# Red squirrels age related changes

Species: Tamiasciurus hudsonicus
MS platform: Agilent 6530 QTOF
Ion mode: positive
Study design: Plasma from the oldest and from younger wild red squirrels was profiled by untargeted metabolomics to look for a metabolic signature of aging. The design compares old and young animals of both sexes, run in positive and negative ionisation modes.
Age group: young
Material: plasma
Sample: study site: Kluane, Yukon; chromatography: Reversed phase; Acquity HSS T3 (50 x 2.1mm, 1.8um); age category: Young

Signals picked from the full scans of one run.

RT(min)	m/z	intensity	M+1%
23.00	333.282	6.7e3	-
23.00	389.202	4.5e3	-
23.00	57.070	3.3e3	-
23.01	243.211	6.2e3	-
23.01	349.273	5.5e3	-
23.02	312.222	9.9e3	-
23.02	565.406	4.2e3	-
23.03	471.348	4.8e3	-
23.04	637.413	7.2e3	40
23.04	407.314	4.9e3	-
23.04	619.476	3.8e3	53
23.04	643.288	3.5e3	-
23.05	409.238	1.2e4	-
23.05	469.364	9.8e3	37
23.05	411.236	5.7e3	29
23.05	309.211	5.7e3	-
23.05	423.308	5.6e3	-
23.05	467.197	4.4e3	-
23.05	468.360	3.4e3	-
23.07	365.203	1.9e4	25
23.07	347.230	1.3e4	-
23.07	353.242	6.1e3	-
23.07	390.224	4.9e3	-
23.07	691.508	4.2e3	54
23.07	174.116	3.8e3	-
23.07	358.309	3.7e3	-
23.08	518.333	4.3e3	-
23.08	465.178	3.8e3	-
23.09	269.247	7.4e3	-
23.09	174.617	3.3e3	-
23.10	99.969	1.9e4	-
23.10	140.995	1.4e4	-
23.10	337.273	9.5e3	-
23.10	101.965	6.4e3	-
23.10	671.570	5.7e3	-
23.10	923.710	5.0e3	-
23.10	465.173	3.8e3	-
23.10	937.744	3.3e3	73
23.10	167.007	3.2e3	-
23.10	145.954	1.9e4	-
23.10	116.986	4.8e3	-
23.10	421.333	3.7e3	-
23.11	439.320	4.0e3	-
23.11	126.986	3.3e3	-
23.12	379.289	3.8e3	-
23.12	167.010	3.3e3	-
23.12	395.226	3.1e3	-
23.13	362.240	1.3e4	45
23.13	311.237	1.1e4	-
23.13	74.096	5.7e3	-
23.13	381.225	5.6e3	-
23.13	182.969	5.6e3	-
23.13	585.389	3.5e3	-
23.14	803.544	1.1e4	54
23.14	436.344	6.4e3	42
23.14	149.023	3.5e3	-
23.15	566.417	1.0e4	-
23.15	416.373	5.6e3	-
23.15	765.610	3.7e3	-
23.16	364.263	7.5e3	47
23.16	377.321	3.8e3	35
23.16	129.054	3.1e3	-
23.17	269.226	1.3e4	26
23.17	235.170	1.3e4	18
23.17	497.366	1.2e4	60
23.17	181.121	9.7e3	-
23.17	249.184	8.4e3	-
23.17	137.132	5.2e3	-
23.17	221.154	5.0e3	-
23.17	357.221	4.5e3	-
23.17	195.135	3.9e3	-
23.17	151.146	3.2e3	-
23.19	485.364	3.7e3	-
23.20	580.434	1.7e4	32
23.20	401.342	9.8e3	-
23.20	538.420	8.8e3	40
23.20	440.372	7.4e3	-
23.20	369.350	5.4e3	-
23.21	245.226	1.2e4	22
23.21	185.153	4.2e3	-
23.21	199.168	4.1e3	-
23.22	397.273	1.1e4	-
23.22	456.370	3.2e3	-
23.23	617.474	1.6e4	44
23.23	309.245	1.0e4	42
23.23	465.365	3.2e3	-
23.24	382.226	1.8e4	25
23.24	607.496	1.4e4	50
23.24	613.444	1.1e4	-
23.24	421.258	8.7e3	32
23.24	812.544	8.6e3	54
23.24	467.204	8.2e3	25
23.24	615.460	7.9e3	41
23.24	444.256	6.0e3	-
23.24	369.233	6.0e3	-
23.24	329.244	5.7e3	-
23.24	439.278	5.6e3	42
23.24	453.334	5.6e3	-
23.24	366.230	5.0e3	-
23.24	453.252	4.9e3	-
